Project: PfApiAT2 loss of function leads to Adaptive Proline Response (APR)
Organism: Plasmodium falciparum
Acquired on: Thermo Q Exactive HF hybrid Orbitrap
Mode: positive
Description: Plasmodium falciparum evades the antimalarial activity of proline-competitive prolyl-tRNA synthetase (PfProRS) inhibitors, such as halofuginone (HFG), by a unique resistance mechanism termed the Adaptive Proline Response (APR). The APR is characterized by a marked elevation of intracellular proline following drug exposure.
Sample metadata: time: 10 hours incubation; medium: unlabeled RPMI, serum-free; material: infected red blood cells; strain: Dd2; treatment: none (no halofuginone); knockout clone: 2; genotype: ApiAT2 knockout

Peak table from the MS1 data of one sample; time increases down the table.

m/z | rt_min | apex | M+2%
664.196 | 6.05 | 2.7e5 | -
159.030 | 6.06 | 4.5e5 | -
230.140 | 6.07 | 2.0e6 | -
102.128 | 6.07 | 1.7e6 | -
196.169 | 6.07 | 1.4e6 | -
131.156 | 6.07 | 1.0e6 | -
298.310 | 6.07 | 9.9e5 | -
245.186 | 6.07 | 7.3e5 | -
580.360 | 6.07 | 2.8e5 | -
203.139 | 6.07 | 2.8e6 | -
112.051 | 6.07 | 2.0e6 | -
295.287 | 6.07 | 1.3e6 | 34
186.213 | 6.08 | 9.2e5 | -
229.266 | 6.09 | 2.6e5 | -
187.218 | 6.09 | 4.0e5 | -
214.099 | 6.10 | 2.6e5 | -
101.071 | 6.10 | 7.1e5 | -
637.467 | 6.11 | 4.3e5 | -
214.079 | 6.11 | 3.0e5 | -
131.165 | 6.11 | 2.9e5 | -
124.087 | 6.12 | 2.7e6 | -
455.188 | 6.12 | 2.3e6 | -
228.098 | 6.12 | 1.3e6 | -
259.282 | 6.12 | 6.4e5 | -
266.211 | 6.12 | 3.4e5 | -
477.170 | 6.12 | 3.2e5 | -
287.146 | 6.12 | 3.1e6 | -
147.076 | 6.12 | 1.2e6 | -
250.079 | 6.13 | 9.7e5 | -
121.966 | 6.13 | 7.6e5 | -
407.412 | 6.14 | 1.3e6 | 30
353.935 | 6.14 | 3.8e5 | -
145.985 | 6.14 | 3.5e5 | -
288.149 | 6.14 | 3.0e5 | -
146.980 | 6.15 | 3.0e6 | -
250.180 | 6.15 | 4.3e5 | -
103.956 | 6.15 | 7.5e5 | -
187.144 | 6.15 | 4.4e5 | -
105.954 | 6.15 | 3.4e5 | -
214.100 | 6.16 | 2.6e5 | -
102.128 | 6.16 | 1.9e6 | -
100.112 | 6.16 | 2.9e5 | -
432.280 | 6.17 | 6.5e5 | -
300.325 | 6.17 | 3.7e5 | -
437.235 | 6.17 | 2.6e5 | -
163.133 | 6.18 | 1.5e6 | -
223.988 | 6.18 | 3.1e5 | -
147.076 | 6.18 | 1.1e6 | -
101.071 | 6.18 | 9.0e5 | -
146.117 | 6.18 | 2.7e5 | -
102.128 | 6.19 | 2.3e6 | -
100.112 | 6.19 | 3.0e5 | -
182.985 | 6.20 | 2.0e6 | -
141.958 | 6.20 | 2.0e6 | -
369.383 | 6.20 | 1.9e6 | 4
159.969 | 6.20 | 7.2e5 | -
184.986 | 6.20 | 3.6e5 | -
144.174 | 6.20 | 2.9e5 | -
530.324 | 6.20 | 7.4e5 | -
186.213 | 6.21 | 7.2e5 | -
214.079 | 6.21 | 2.8e5 | -
466.329 | 6.21 | 2.7e5 | -
124.087 | 6.21 | 2.6e6 | -
147.076 | 6.21 | 1.4e6 | -
83.060 | 6.21 | 1.1e6 | -
164.074 | 6.22 | 2.8e5 | -
528.308 | 6.23 | 4.1e5 | -
526.293 | 6.23 | 3.7e5 | -
182.985 | 6.24 | 1.0e6 | -
141.958 | 6.24 | 8.3e5 | -
659.480 | 6.24 | 3.4e5 | -
159.969 | 6.24 | 2.9e5 | -
502.292 | 6.25 | 1.7e6 | 4
124.087 | 6.25 | 2.6e6 | -
282.206 | 6.26 | 1.3e6 | -
83.060 | 6.27 | 1.2e6 | -
104.107 | 6.27 | 6.7e5 | -
144.138 | 6.27 | 4.3e5 | -
187.218 | 6.27 | 3.6e5 | -
186.213 | 6.27 | 7.5e5 | -
272.258 | 6.27 | 3.0e5 | -
409.409 | 6.27 | 2.9e5 | -
341.352 | 6.28 | 2.7e5 | -
480.308 | 6.28 | 4.3e5 | -
236.164 | 6.29 | 2.9e5 | -
178.159 | 6.29 | 2.7e5 | -
146.165 | 6.30 | 8.5e5 | -
124.087 | 6.30 | 2.8e6 | -
102.128 | 6.30 | 2.6e6 | -
140.143 | 6.30 | 1.4e6 | -
100.112 | 6.30 | 3.6e5 | -
147.076 | 6.32 | 1.7e6 | -
118.065 | 6.32 | 8.0e5 | -
80.948 | 6.32 | 3.6e5 | -
187.218 | 6.32 | 3.4e5 | -
482.324 | 6.33 | 1.0e6 | 5
182.985 | 6.33 | 1.1e6 | -
190.159 | 6.33 | 8.6e5 | -
102.128 | 6.34 | 2.8e6 | -
681.493 | 6.34 | 2.8e5 | -
167.154 | 6.35 | 3.4e5 | -
124.087 | 6.35 | 3.0e6 | -
146.165 | 6.35 | 1.2e6 | -
108.081 | 6.35 | 8.4e5 | -
118.086 | 6.35 | 3.6e5 | -
187.218 | 6.35 | 2.9e5 | -
172.956 | 6.36 | 2.9e5 | -
146.165 | 6.37 | 1.1e6 | -
171.185 | 6.37 | 3.5e5 | -
247.166 | 6.37 | 3.3e5 | -
83.086 | 6.37 | 2.9e5 | -
252.195 | 6.37 | 1.3e6 | -
124.087 | 6.38 | 3.4e6 | -
230.248 | 6.38 | 2.8e5 | -
102.128 | 6.38 | 2.9e6 | -
156.175 | 6.38 | 4.5e5 | -
268.190 | 6.39 | 2.6e5 | -
238.180 | 6.39 | 2.9e5 | -
454.292 | 6.40 | 1.2e6 | 5
300.216 | 6.41 | 3.5e5 | -
111.092 | 6.42 | 2.9e5 | -
282.206 | 6.42 | 1.4e6 | -
83.060 | 6.42 | 1.6e6 | -
102.128 | 6.43 | 3.0e6 | -
100.112 | 6.43 | 3.6e5 | -
145.170 | 6.43 | 2.6e5 | -
476.306 | 6.43 | 5.4e5 | -
182.985 | 6.44 | 1.1e6 | -
141.958 | 6.44 | 1.0e6 | -
159.969 | 6.44 | 4.6e5 | -
248.201 | 6.45 | 1.3e6 | -
181.026 | 6.46 | 7.7e5 | -
186.213 | 6.46 | 6.2e5 | -
183.024 | 6.46 | 3.3e5 | -
102.128 | 6.46 | 3.2e6 | -
170.081 | 6.46 | 1.1e6 | -
385.378 | 6.46 | 6.9e5 | -
369.084 | 6.46 | 5.3e5 | -
138.128 | 6.46 | 3.9e5 | -
310.036 | 6.46 | 3.3e5 | -
118.065 | 6.46 | 7.7e5 | -
125.090 | 6.46 | 4.1e5 | -
285.290 | 6.46 | 4.0e5 | -
143.154 | 6.46 | 3.5e5 | -
270.106 | 6.46 | 3.5e5 | -
125.107 | 6.47 | 1.4e6 | -
165.113 | 6.47 | 1.3e6 | -
186.214 | 6.47 | 6.4e5 | -
187.218 | 6.47 | 2.8e5 | -
101.071 | 6.47 | 1.8e6 | -
186.215 | 6.47 | 4.5e5 | -
100.112 | 6.48 | 4.1e5 | -
176.143 | 6.48 | 4.9e5 | -
242.247 | 6.48 | 2.6e5 | -
83.060 | 6.49 | 1.5e6 | -
156.138 | 6.49 | 7.7e5 | -
154.159 | 6.49 | 2.8e5 | -
101.071 | 6.49 | 2.0e6 | -
171.149 | 6.50 | 1.6e6 | -
75.100 | 6.50 | 7.1e5 | -
158.154 | 6.50 | 9.2e5 | -
116.107 | 6.50 | 3.5e5 | -
139.123 | 6.50 | 3.4e5 | -
475.325 | 6.50 | 3.3e5 | -
146.154 | 6.51 | 1.1e6 | -
100.112 | 6.51 | 5.8e5 | -
453.343 | 6.51 | 3.8e5 | -
108.081 | 6.52 | 6.8e5 | -
156.138 | 6.52 | 6.7e5 | -
186.218 | 6.53 | 8.7e5 | -
100.112 | 6.53 | 5.3e5 | -
147.076 | 6.54 | 9.8e5 | -
92.732 | 6.54 | 4.5e5 | -
780.633 | 6.54 | 3.3e5 | 22
794.604 | 6.54 | 2.9e6 | -
164.092 | 6.54 | 5.4e5 | -
214.085 | 6.54 | 4.9e5 | -
92.843 | 6.54 | 3.2e5 | -
214.081 | 6.54 | 2.9e5 | -
89.841 | 6.55 | 3.9e5 | -
90.177 | 6.55 | 3.6e5 | -
792.589 | 6.55 | 1.4e6 | -
790.573 | 6.55 | 8.0e5 | -
75.100 | 6.55 | 4.3e5 | -
238.180 | 6.55 | 2.7e5 | -
92.732 | 6.56 | 8.3e5 | -
93.067 | 6.56 | 4.9e5 | -
780.588 | 6.56 | 4.3e5 | -
92.844 | 6.56 | 4.1e5 | -
276.101 | 6.56 | 4.0e5 | -
92.730 | 6.56 | 3.4e5 | -
89.953 | 6.56 | 4.5e5 | -
214.079 | 6.56 | 2.6e5 | -
89.840 | 6.57 | 5.7e5 | -
90.065 | 6.57 | 2.1e6 | -
89.841 | 6.57 | 1.4e6 | -
90.177 | 6.57 | 9.7e5 | -
90.064 | 6.57 | 8.8e5 | -
90.175 | 6.57 | 3.8e5 | -
766.573 | 6.58 | 3.9e6 | -
92.956 | 6.58 | 1.7e6 | -
93.068 | 6.58 | 8.0e5 | -
92.954 | 6.58 | 7.1e5 | -
93.066 | 6.58 | 3.4e5 | -
89.617 | 6.58 | 6.2e5 | -
764.557 | 6.59 | 4.6e5 | -
89.729 | 6.59 | 4.5e5 | -
87.622 | 6.59 | 2.9e5 | -
796.619 | 6.60 | 1.7e6 | 9
114.066 | 6.60 | 4.8e5 | -
796.582 | 6.60 | 2.7e6 | -
752.556 | 6.60 | 7.0e5 | -
778.571 | 6.60 | 4.6e5 | -
89.616 | 6.60 | 3.5e5 | -
770.603 | 6.61 | 1.1e6 | -
90.289 | 6.61 | 7.1e5 | -
86.949 | 6.61 | 5.9e5 | -
89.841 | 6.62 | 2.7e6 | -
794.567 | 6.62 | 1.5e6 | -
89.953 | 6.62 | 1.3e6 | -
772.619 | 6.62 | 8.7e5 | -
89.951 | 6.62 | 4.7e5 | -
206.100 | 6.62 | 4.0e5 | -
186.218 | 6.62 | 2.6e5 | -
86.951 | 6.62 | 2.0e6 | -
140.143 | 6.62 | 1.3e6 | -
87.062 | 6.62 | 9.0e5 | -
86.950 | 6.62 | 8.4e5 | -
87.175 | 6.62 | 4.3e5 | -
87.061 | 6.62 | 3.5e5 | -
90.401 | 6.62 | 3.2e5 | -
792.551 | 6.62 | 2.7e5 | -
205.097 | 6.63 | 3.6e6 | -
188.070 | 6.63 | 3.5e6 | -
758.603 | 6.63 | 7.4e5 | -
87.510 | 6.63 | 7.2e5 | -
769.555 | 6.63 | 2.8e5 | -
768.588 | 6.63 | 1.9e6 | -
86.838 | 6.63 | 3.2e5 | -
87.733 | 6.64 | 1.6e6 | -
798.598 | 6.64 | 1.3e6 | -
86.727 | 6.64 | 7.5e5 | -
87.733 | 6.64 | 5.8e5 | -
86.725 | 6.64 | 2.9e5 | -
87.622 | 6.64 | 4.0e6 | -
742.573 | 6.64 | 2.1e6 | -
87.621 | 6.64 | 1.7e6 | -
87.510 | 6.64 | 1.3e6 | -
768.551 | 6.64 | 4.5e5 | -
740.557 | 6.65 | 4.1e5 | -
745.592 | 6.66 | 2.0e6 | -
792.625 | 6.66 | 5.5e5 | -
84.507 | 6.66 | 4.4e5 | -
87.397 | 6.67 | 1.7e6 | -
87.173 | 6.67 | 5.8e5 | -
196.648 | 6.67 | 2.6e5 | -
87.399 | 6.67 | 3.9e6 | -
87.734 | 6.67 | 2.5e6 | -
87.510 | 6.67 | 1.8e6 | -
87.175 | 6.67 | 1.6e6 | -
87.286 | 6.67 | 7.2e5 | -
87.846 | 6.67 | 5.7e5 | -
197.152 | 6.67 | 3.3e5 | -
426.357 | 6.68 | 1.2e6 | -
728.558 | 6.68 | 4.2e5 | -
730.573 | 6.69 | 2.0e6 | -
86.065 | 6.69 | 4.8e5 | -
770.567 | 6.70 | 7.4e5 | -
214.085 | 6.70 | 3.6e5 | -
772.583 | 6.70 | 3.1e6 | -
74.096 | 6.70 | 1.1e6 | -
84.283 | 6.70 | 4.8e5 | -
716.557 | 6.71 | 6.3e5 | -
84.507 | 6.71 | 3.6e6 | -
84.618 | 6.71 | 1.6e6 | -
84.284 | 6.73 | 3.7e6 | -
84.283 | 6.73 | 1.3e6 | -
84.731 | 6.73 | 1.0e6 | -
81.616 | 6.73 | 2.9e5 | -
190.144 | 6.74 | 7.2e5 | -
190.395 | 6.74 | 3.3e5 | -
184.073 | 6.74 | 2.5e6 | -
84.618 | 6.74 | 2.2e6 | -
82.951 | 6.74 | 6.3e5 | -
84.060 | 6.74 | 4.6e5 | -
747.607 | 6.75 | 8.5e5 | -
81.505 | 6.75 | 4.6e5 | -
72.081 | 6.75 | 4.5e5 | -
81.393 | 6.76 | 1.5e6 | -
744.552 | 6.76 | 2.4e6 | -
81.728 | 6.76 | 1.9e6 | -
81.728 | 6.76 | 7.3e5 | -
704.556 | 6.76 | 3.5e5 | -
81.394 | 6.77 | 2.0e6 | -
81.505 | 6.77 | 7.9e5 | -
690.541 | 6.77 | 3.8e5 | -
754.534 | 6.77 | 1.0e6 | -
81.392 | 6.77 | 6.7e5 | -
183.640 | 6.77 | 3.0e5 | -
214.079 | 6.77 | 2.6e5 | -
400.341 | 6.78 | 2.3e6 | -
81.729 | 6.78 | 2.2e6 | -
718.573 | 6.78 | 7.1e5 | -
81.840 | 6.78 | 4.2e5 | -
81.616 | 6.79 | 2.1e6 | -
214.081 | 6.79 | 2.9e5 | -
80.172 | 6.79 | 2.6e5 | -
704.521 | 6.79 | 3.7e6 | -
728.520 | 6.79 | 3.0e6 | -
718.536 | 6.79 | 2.4e6 | -
78.503 | 6.79 | 1.5e6 | -
742.535 | 6.79 | 9.2e5 | -
793.615 | 6.79 | 9.1e5 | 17
80.060 | 6.79 | 7.5e5 | -
709.545 | 6.79 | 6.6e5 | -
755.537 | 6.79 | 6.2e5 | -
78.502 | 6.79 | 5.6e5 | -
796.545 | 6.79 | 5.1e5 | -
72.081 | 6.79 | 4.9e5 | -
791.597 | 6.79 | 3.6e5 | -
80.059 | 6.79 | 2.6e5 | -
128.131 | 6.80 | 1.2e6 | -
772.546 | 6.80 | 4.2e5 | -
705.525 | 6.81 | 1.5e6 | -
798.562 | 6.81 | 6.5e5 | -
78.614 | 6.81 | 6.2e5 | -
127.125 | 6.81 | 4.4e5 | -
164.092 | 6.81 | 4.0e5 | -
130.159 | 6.81 | 2.3e6 | -
124.087 | 6.81 | 2.0e6 | -
102.128 | 6.81 | 1.1e6 | -
774.561 | 6.81 | 9.0e5 | -
765.584 | 6.81 | 7.2e5 | -
692.556 | 6.81 | 4.0e5 | -
788.543 | 6.81 | 2.6e5 | -
128.131 | 6.82 | 3.3e6 | -
692.520 | 6.83 | 1.5e6 | 10
130.050 | 6.83 | 5.8e5 | -
124.087 | 6.83 | 2.8e6 | -
371.326 | 6.83 | 9.9e5 | -
260.106 | 6.83 | 1.1e6 | -
776.578 | 6.83 | 8.9e5 | -
72.081 | 6.83 | 6.6e5 | -
184.169 | 6.83 | 5.8e5 | -
779.598 | 6.83 | 3.3e5 | -
149.060 | 6.84 | 3.2e5 | -
124.087 | 6.85 | 3.1e6 | -
210.050 | 6.85 | 7.8e5 | -
221.092 | 6.85 | 5.3e5 | -
131.049 | 6.85 | 2.8e5 | -
127.125 | 6.85 | 2.3e6 | -
678.505 | 6.85 | 1.7e6 | -
157.110 | 6.85 | 4.2e5 | -
173.130 | 6.86 | 3.4e6 | -
101.071 | 6.86 | 1.7e6 | -
218.100 | 6.86 | 1.4e6 | -
778.593 | 6.86 | 6.5e5 | -
83.060 | 6.86 | 5.0e5 | -
718.536 | 6.87 | 7.2e5 | -
118.065 | 6.87 | 6.9e5 | -
616.176 | 6.87 | 5.7e5 | -
744.552 | 6.87 | 5.0e5 | -
768.550 | 6.87 | 4.6e5 | -
785.586 | 6.87 | 4.2e5 | -
747.572 | 6.87 | 3.9e5 | -
742.536 | 6.87 | 3.4e5 | -
75.100 | 6.87 | 9.8e5 | -
301.284 | 6.87 | 3.9e5 | -
107.070 | 6.87 | 3.0e5 | -
196.118 | 6.87 | 3.1e5 | -
116.107 | 6.88 | 4.1e5 | -
121.101 | 6.89 | 4.1e5 | -
75.100 | 6.89 | 1.1e6 | -
138.121 | 6.89 | 3.8e5 | -
186.213 | 6.89 | 3.0e5 | -
564.358 | 6.89 | 2.6e5 | -
147.076 | 6.90 | 1.7e6 | -
83.060 | 6.90 | 7.8e5 | -
174.149 | 6.90 | 6.4e5 | -
144.982 | 6.90 | 3.4e5 | -
102.128 | 6.91 | 1.9e6 | -
214.085 | 6.91 | 5.2e5 | -
74.098 | 6.91 | 2.8e5 | -
186.229 | 6.91 | 2.7e5 | -
130.086 | 6.91 | 1.0e6 | -
87.055 | 6.92 | 3.3e5 | -
112.112 | 6.92 | 4.1e5 | -
247.166 | 6.92 | 3.4e5 | -
156.138 | 6.92 | 3.3e5 | -
231.170 | 6.93 | 2.1e6 | -
129.139 | 6.93 | 1.7e6 | -
202.216 | 6.93 | 1.5e6 | -
201.123 | 6.93 | 1.4e6 | -
147.168 | 6.93 | 1.2e6 | -
83.060 | 6.93 | 8.8e5 | -
130.097 | 6.93 | 8.2e5 | -
118.065 | 6.93 | 7.1e5 | -
253.152 | 6.93 | 2.9e5 | -
101.071 | 6.93 | 2.6e6 | -
124.087 | 6.93 | 2.1e6 | -
